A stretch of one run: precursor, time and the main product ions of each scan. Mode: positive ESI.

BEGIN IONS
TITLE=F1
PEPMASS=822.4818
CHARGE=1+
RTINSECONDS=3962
183.984 100
395.437 3
479.337 5
521.640 9
523.654 4
535.553 4
551.565 7
617.724 3
637.684 6
639.586 5
681.765 8
698.882 5
724.744 7
763.601 93
764.565 7
779.700 52
787.686 5
804.183 14
804.916 18
814.023 4
END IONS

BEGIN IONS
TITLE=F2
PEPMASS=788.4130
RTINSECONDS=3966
184.073 100
788.417 33
END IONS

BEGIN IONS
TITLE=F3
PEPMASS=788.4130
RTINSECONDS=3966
183.996 100
185.070 3
393.413 4
603.654 7
647.695 32
769.737 5
770.882 9
END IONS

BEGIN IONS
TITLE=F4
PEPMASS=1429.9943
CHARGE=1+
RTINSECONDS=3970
575.785 17
576.650 28
577.495 24
601.792 17
602.563 40
603.622 22
625.568 14
692.044 10
793.561 12
821.783 16
853.861 12
854.657 27
857.710 26
882.742 15
905.958 70
906.903 80
988.029 11
1058.245 10
1061.947 10
1108.646 16
1148.222 26
1183.254 12
1196.368 11
1238.859 17
1300.395 11
1311.665 12
1342.506 22
1356.148 12
1370.213 50
1371.117 11
1385.031 13
1389.027 17
1397.166 10
1411.476 46
1412.456 100
1413.298 17
END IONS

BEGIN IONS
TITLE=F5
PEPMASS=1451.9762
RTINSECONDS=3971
573.632 4
574.642 4
575.659 27
576.643 29
577.622 8
601.658 27
602.663 32
603.650 12
604.681 4
831.611 3
832.591 4
847.606 11
848.671 16
849.668 73
850.616 88
851.588 27
857.625 4
858.641 4
875.649 74
876.631 100
877.605 41
878.606 15
879.634 4
END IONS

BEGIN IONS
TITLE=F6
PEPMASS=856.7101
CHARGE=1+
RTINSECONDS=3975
184.018 100
184.991 4
715.776 36
796.752 3
838.941 7
END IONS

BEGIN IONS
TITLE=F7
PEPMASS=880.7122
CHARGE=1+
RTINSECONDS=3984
184.023 86
623.657 4
624.668 3
696.781 3
697.735 7
739.804 75
819.826 9
820.790 100
821.772 97
862.944 7
END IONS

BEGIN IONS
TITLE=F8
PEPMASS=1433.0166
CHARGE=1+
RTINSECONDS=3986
575.657 18
576.491 23
643.512 16
698.184 17
824.643 16
844.607 16
845.590 23
848.450 22
849.422 47
850.594 40
853.517 43
855.679 31
857.655 35
858.642 16
859.653 31
885.685 18
886.616 17
899.474 22
910.116 19
1248.757 16
1270.980 21
1279.777 16
1293.948 20
1301.957 26
1303.245 17
1354.205 24
1367.781 34
1373.312 33
1374.613 19
1375.343 17
1392.316 15
1397.438 44
1406.381 23
1414.537 44
1415.368 100
1416.119 47
END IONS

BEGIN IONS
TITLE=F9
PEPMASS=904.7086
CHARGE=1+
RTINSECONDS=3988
183.985 100
309.297 4
577.725 9
578.635 8
592.544 3
594.642 7
605.716 8
621.509 4
622.473 3
647.701 4
648.680 4
710.833 4
721.830 3
763.848 11
822.670 3
843.902 7
844.760 78
845.721 91
846.782 7
885.950 11
886.899 27
887.906 15
END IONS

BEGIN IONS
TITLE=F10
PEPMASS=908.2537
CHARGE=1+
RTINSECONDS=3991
125.000 3
147.066 5
149.045 13
184.073 100
185.077 13
207.032 4
221.084 19
222.085 4
223.080 4
225.043 9
239.095 5
266.999 4
281.051 14
282.051 4
283.048 4
285.010 5
299.061 7
341.018 18
342.018 8
343.015 10
355.069 20
356.070 10
357.068 10
359.028 11
360.029 4
361.026 6
429.088 4
431.085 5
END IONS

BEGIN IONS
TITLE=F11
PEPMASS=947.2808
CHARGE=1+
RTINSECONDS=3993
550.830 8
599.458 7
663.689 10
664.620 11
665.629 6
689.599 7
690.657 9
695.503 5
704.769 6
746.799 6
763.801 10
782.839 6
789.642 7
827.700 7
853.144 8
859.908 7
864.771 19
865.862 29
868.737 7
870.943 9
872.173 7
873.159 6
883.847 7
886.701 32
887.756 61
888.911 42
889.851 11
901.928 6
904.032 7
910.977 22
911.927 12
916.805 7
920.038 6
928.929 90
929.964 100
930.714 13
END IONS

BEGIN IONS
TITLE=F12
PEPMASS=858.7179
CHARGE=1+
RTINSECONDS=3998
184.024 100
185.014 20
186.073 7
799.719 4
815.725 3
840.080 4
840.929 7
END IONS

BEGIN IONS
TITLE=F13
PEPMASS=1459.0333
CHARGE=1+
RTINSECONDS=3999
601.671 16
796.942 15
839.633 15
841.579 13
853.576 66
854.645 15
855.655 13
857.597 51
858.674 25
859.738 14
865.865 22
867.621 40
871.538 100
872.664 15
875.831 30
876.723 20
879.683 27
883.639 20
885.580 86
897.651 25
899.632 41
1100.140 14
1160.272 17
1219.018 19
1248.131 14
1322.232 44
1336.172 38
1351.227 13
1401.352 21
1409.917 33
1410.633 14
1424.217 23
1426.290 14
1440.391 21
1441.214 42
1442.280 24
END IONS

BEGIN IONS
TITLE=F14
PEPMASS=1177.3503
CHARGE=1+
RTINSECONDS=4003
96.109 5
206.206 6
237.079 100
238.078 36
239.076 25
376.925 6
544.576 5
638.143 7
660.521 6
669.465 7
759.497 6
773.323 7
869.485 7
899.795 6
982.563 7
END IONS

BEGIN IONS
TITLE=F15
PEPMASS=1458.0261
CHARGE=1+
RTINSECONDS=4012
601.615 32
602.719 43
603.700 62
604.652 24
605.684 18
606.592 25
839.594 30
847.179 22
851.685 30
852.662 20
854.220 21
857.591 100
875.723 51
879.578 28
880.618 43
881.619 43
882.766 44
883.686 79
885.604 26
1159.621 20
1217.967 21
1223.970 22
1247.244 22
1324.510 19
1335.176 80
1350.968 19
1370.220 22
1386.284 19
1397.525 29
1398.326 33
1399.702 21
1409.152 38
1411.495 20
1422.562 32
1439.693 21
1440.366 93
END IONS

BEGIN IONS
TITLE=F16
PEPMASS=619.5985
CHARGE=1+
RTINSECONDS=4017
135.065 7
149.070 7
151.165 6
163.115 7
165.122 5
177.167 5
179.208 5
191.176 6
193.216 5
205.171 5
219.217 6
233.246 6
247.290 7
268.335 52
281.309 9
307.315 5
345.421 51
354.996 8
363.434 100
369.452 40
373.452 15
391.469 26
583.698 8
589.865 5
600.739 13
601.713 49
602.682 9
END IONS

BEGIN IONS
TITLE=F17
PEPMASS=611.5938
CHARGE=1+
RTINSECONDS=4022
95.085 13
108.974 9
149.044 20
187.017 10
191.107 13
193.900 9
221.084 59
222.086 22
247.010 10
266.999 17
275.831 11
281.050 19
282.050 13
285.008 20
302.935 12
319.377 11
355.070 94
356.069 100
357.065 20
384.107 11
401.982 22
498.745 10
499.238 18
511.111 10
562.633 17
609.722 12
END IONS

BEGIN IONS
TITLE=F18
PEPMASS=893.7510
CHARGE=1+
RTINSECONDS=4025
124.999 3
146.982 15
184.073 100
185.077 8
524.575 16
639.133 3
689.647 5
710.610 4
711.628 5
END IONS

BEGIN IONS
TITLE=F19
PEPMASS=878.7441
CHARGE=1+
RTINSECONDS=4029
95.085 3
97.101 8
111.044 3
111.117 5
146.982 45
184.073 100
265.252 4
274.969 4
579.461 5
603.534 13
604.537 4
673.648 34
674.653 6
695.629 25
696.634 4
819.623 70
820.626 12
END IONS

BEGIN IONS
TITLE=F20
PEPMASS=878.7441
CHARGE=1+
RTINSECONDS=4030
579.579 67
603.648 100
604.651 4
819.719 85
860.964 3
861.770 8
END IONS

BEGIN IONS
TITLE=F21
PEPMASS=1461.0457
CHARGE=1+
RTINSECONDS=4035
423.431 24
562.580 13
576.596 15
602.678 13
603.497 18
694.676 14
783.869 16
850.626 36
853.631 23
854.500 34
857.618 26
858.598 41
860.625 23
861.953 29
867.539 33
868.513 23
871.531 59
872.592 66
877.803 21
878.561 24
879.800 30
884.652 23
885.645 58
886.627 100
897.715 20
898.563 20
1133.399 22
1161.068 25
1318.333 21
1338.278 17
1355.160 14
1401.180 13
1431.428 28
1433.695 26
1442.156 18
1443.233 76
END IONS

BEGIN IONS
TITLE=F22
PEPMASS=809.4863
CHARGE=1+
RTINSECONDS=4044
339.969 16
417.419 52
435.444 100
791.947 4
792.569 10
END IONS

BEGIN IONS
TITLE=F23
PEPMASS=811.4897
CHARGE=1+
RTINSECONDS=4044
183.912 8
340.093 6
341.090 3
341.966 6
417.491 14
418.448 12
419.420 16
435.438 34
436.526 25
437.453 34
627.602 13
628.643 8
630.796 4
686.789 3
712.744 3
713.708 3
750.569 5
751.599 100
752.593 58
767.676 19
768.690 9
792.731 16
793.753 16
794.654 18
END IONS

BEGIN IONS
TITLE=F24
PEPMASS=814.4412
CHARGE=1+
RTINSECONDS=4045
184.073 100
339.289 18
423.383 7
814.444 15
END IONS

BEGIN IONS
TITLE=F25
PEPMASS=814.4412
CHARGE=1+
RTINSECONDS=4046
183.998 18
339.316 14
364.282 11
390.315 6
392.341 38
395.416 3
420.329 15
423.419 12
448.380 8
451.510 4
474.405 4
475.458 3
476.448 100
629.622 12
673.747 8
754.753 3
755.688 3
770.693 3
795.853 8
796.791 34
797.748 4
END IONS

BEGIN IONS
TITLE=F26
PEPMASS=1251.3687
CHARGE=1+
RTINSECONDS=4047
91.060 3
163.060 5
207.068 7
223.063 5
237.079 100
238.080 33
239.076 22
499.864 3
552.021 4
827.083 3
1234.205 3
END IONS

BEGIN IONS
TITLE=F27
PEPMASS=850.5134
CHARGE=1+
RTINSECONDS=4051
124.999 5
146.982 20
184.073 100
400.997 9
END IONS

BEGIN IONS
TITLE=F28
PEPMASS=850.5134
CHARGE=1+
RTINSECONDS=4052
184.005 8
451.501 3
576.578 12
651.612 9
667.717 5
709.747 4
768.683 3
790.653 5
791.688 100
792.686 3
807.823 6
831.948 3
832.803 13
833.760 6
END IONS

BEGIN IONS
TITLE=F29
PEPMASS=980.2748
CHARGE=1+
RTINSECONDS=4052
147.065 27
149.045 58
167.055 5
207.032 20
209.011 5
221.084 85
225.043 40
239.095 23
266.999 15
281.051 100
285.009 20
295.103 7
299.061 58
306.008 7
307.006 3
308.004 12
324.985 4
326.964 11
341.017 92
344.975 11
355.069 85
359.028 52
400.984 15
415.036 40
418.994 5
429.088 24
475.002 6
574.456 6
END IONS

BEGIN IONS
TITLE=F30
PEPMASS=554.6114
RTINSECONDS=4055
535.831 100
END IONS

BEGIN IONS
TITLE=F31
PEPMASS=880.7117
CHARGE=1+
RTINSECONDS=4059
184.013 51
739.797 14
819.806 9
820.770 100
821.739 80
837.763 22
862.947 4
863.867 3
END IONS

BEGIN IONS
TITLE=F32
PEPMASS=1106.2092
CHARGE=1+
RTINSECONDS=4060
296.331 5
297.334 4
552.608 52
553.611 100
554.614 55
555.616 6
END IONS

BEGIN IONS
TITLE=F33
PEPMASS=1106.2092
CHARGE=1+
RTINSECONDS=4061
553.019 92
553.714 100
554.506 34
END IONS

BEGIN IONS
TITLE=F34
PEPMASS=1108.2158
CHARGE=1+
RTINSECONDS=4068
296.331 3
297.334 5
552.608 17
553.611 67
554.613 100
555.616 70
556.619 19
END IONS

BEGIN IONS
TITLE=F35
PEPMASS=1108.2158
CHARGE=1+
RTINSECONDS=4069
552.718 21
553.734 75
554.698 100
555.652 59
556.654 14
END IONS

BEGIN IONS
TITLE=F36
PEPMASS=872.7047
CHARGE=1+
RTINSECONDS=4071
184.026 100
423.504 3
477.510 3
608.658 5
687.744 18
812.850 5
813.705 12
814.752 5
853.958 6
854.917 14
855.774 5
END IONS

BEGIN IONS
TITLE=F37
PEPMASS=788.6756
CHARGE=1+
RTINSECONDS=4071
125.000 6
184.073 100
296.331 13
534.596 4
552.607 46
END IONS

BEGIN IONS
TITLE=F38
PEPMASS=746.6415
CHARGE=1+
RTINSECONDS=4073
183.999 31
552.699 100
605.625 18
703.641 5
728.813 5
END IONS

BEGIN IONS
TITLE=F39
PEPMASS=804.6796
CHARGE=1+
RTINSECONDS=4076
184.011 100
185.002 3
605.642 35
663.727 4
745.713 5
785.830 3
786.828 6
END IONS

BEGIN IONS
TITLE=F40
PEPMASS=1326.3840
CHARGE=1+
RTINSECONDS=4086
97.908 4
111.074 4
140.049 4
150.047 4
175.884 4
184.072 9
207.069 6
223.063 8
225.052 4
233.877 4
237.079 100
238.079 29
239.076 28
253.941 5
272.991 5
299.802 4
367.974 4
433.050 4
558.609 5
624.601 5
632.915 4
738.088 5
862.846 6
900.985 4
936.139 4
1085.177 4
1185.639 5
END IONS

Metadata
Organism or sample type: Homo sapiens
Instrument: LTQ Orbitrap Velos
Treatment: mock infection
Material: Calu-3 2B4 cells
Time: 12 hours
Method: lipidomics, positive mode
Title: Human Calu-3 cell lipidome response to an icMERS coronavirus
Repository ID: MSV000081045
